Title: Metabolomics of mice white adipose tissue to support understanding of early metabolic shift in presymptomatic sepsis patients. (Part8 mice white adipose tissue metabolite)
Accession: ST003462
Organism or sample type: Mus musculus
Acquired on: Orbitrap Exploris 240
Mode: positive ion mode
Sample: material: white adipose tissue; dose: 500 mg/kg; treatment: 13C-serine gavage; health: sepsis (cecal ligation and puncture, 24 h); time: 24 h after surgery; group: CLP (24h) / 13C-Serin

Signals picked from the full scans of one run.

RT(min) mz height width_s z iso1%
5.04 261.144 8.9e4 3 - -
5.05 348.036 1.8e5 4 - -
5.05 159.028 8.7e4 3 - -
5.05 274.201 8.3e4 3 - -
5.05 282.170 7.1e4 6 1 26
5.06 138.043 3.2e5 3 - -
5.06 599.090 2.6e5 3 - -
5.06 313.126 2.1e5 3 - -
5.06 369.013 1.7e5 3 - -
5.06 310.176 1.7e5 8 1 22
5.06 114.066 8.2e4 37 - -
5.06 327.122 7.6e4 3 - -
5.06 368.193 6.2e4 3 - -
5.08 442.769 1.1e5 3 - -
5.08 165.031 1.1e5 5 - -
5.08 224.122 1.1e5 23 - -
5.08 182.058 7.8e4 3 - -
5.08 73.028 7.1e4 4 - -
5.09 307.122 3.2e5 3 - -
5.10 179.118 7.6e4 3 - -
5.11 84.044 1.8e5 146 - -
5.12 199.180 3.7e5 8 1 12
5.12 246.206 2.1e5 3 - -
5.12 284.099 1.4e5 3 - -
5.12 152.057 1.2e5 3 - -
5.12 130.159 6.6e4 13 - -
5.14 271.075 3.9e5 4 1 15
5.14 203.139 2.6e5 4 - -
5.14 144.066 2.5e5 4 - -
5.14 204.087 1.4e5 3 - -
5.14 83.049 7.5e4 38 - -
5.14 186.076 6.0e4 4 - -
5.15 187.144 1.3e5 3 - -
5.16 173.078 4.1e5 3 - -
5.16 168.123 3.1e5 3 - -
5.16 133.086 2.7e5 3 - -
5.18 451.250 1.0e5 3 - -
5.19 236.128 2.9e5 10 1 15
5.19 184.060 1.2e5 4 - -
5.19 149.081 7.8e4 42 - -
5.19 293.243 6.3e4 4 - -
5.21 485.359 3.3e5 3 - -
5.21 115.075 1.6e5 30 - -
5.21 71.049 1.4e5 4 - -
5.21 271.093 8.0e4 4 - -
5.21 124.076 6.0e4 4 - -
5.22 254.161 7.1e4 4 - -
5.23 244.191 6.2e5 3 - -
5.23 159.013 1.1e5 108 - -
5.25 189.123 2.3e5 3 - -
5.25 216.196 8.1e4 2 - -
5.26 160.076 6.7e5 3 - -
5.26 152.057 1.4e5 7 - -
5.26 177.102 8.8e4 4 1 20
5.26 264.159 6.5e4 4 - -
5.29 165.031 3.0e5 8 - -
5.30 245.100 4.6e5 7 1 8
5.30 462.269 2.4e5 4 2 46
5.30 240.144 1.1e5 8 - -
5.31 262.103 9.8e4 3 - -
5.33 217.155 1.6e5 4 - -
5.33 367.150 9.8e4 3 - -
5.35 323.039 3.3e5 3 - -
5.35 133.050 2.2e5 3 - -
5.35 136.014 1.0e5 3 - -
5.35 154.025 9.9e4 3 - -
5.35 122.096 9.6e4 8 - -
5.35 255.207 8.7e4 3 - -
5.35 364.032 6.2e4 3 - -
5.38 220.146 3.9e5 3 - -
5.38 250.144 3.1e5 7 1 17
5.38 222.143 1.2e5 3 - -
5.38 276.181 7.1e4 3 - -
5.40 74.096 3.8e5 62 - -
5.40 276.108 1.7e5 10 1 14
5.40 81.148 1.4e5 3 - -
5.40 150.055 1.1e5 3 - -
5.41 97.169 2.0e5 3 - -
5.41 101.060 1.7e5 8 - -
5.43 146.081 1.2e5 152 - -
5.44 144.066 2.5e5 3 - -
5.44 260.160 1.2e5 3 - -
5.45 150.969 5.8e5 72 - -
5.45 88.112 3.6e5 3 - -
5.45 298.115 1.3e5 3 - -
5.45 164.074 1.1e5 3 - -
5.45 71.086 7.7e4 3 - -
5.45 166.072 7.6e4 3 - -
5.45 167.082 7.2e4 5 - -
5.47 144.138 1.7e5 3 - -
5.47 100.112 1.5e5 12 - -
5.47 239.175 7.6e4 6 - -
5.47 314.850 6.6e4 26 - -
5.48 138.128 2.4e5 5 - -
5.49 252.109 4.4e5 5 1 9
5.49 379.143 1.8e5 3 - -
5.49 136.062 1.5e5 11 - -
5.50 239.149 2.7e5 4 - -
5.50 256.175 2.0e5 2 - -
5.51 391.996 1.1e5 5 - -
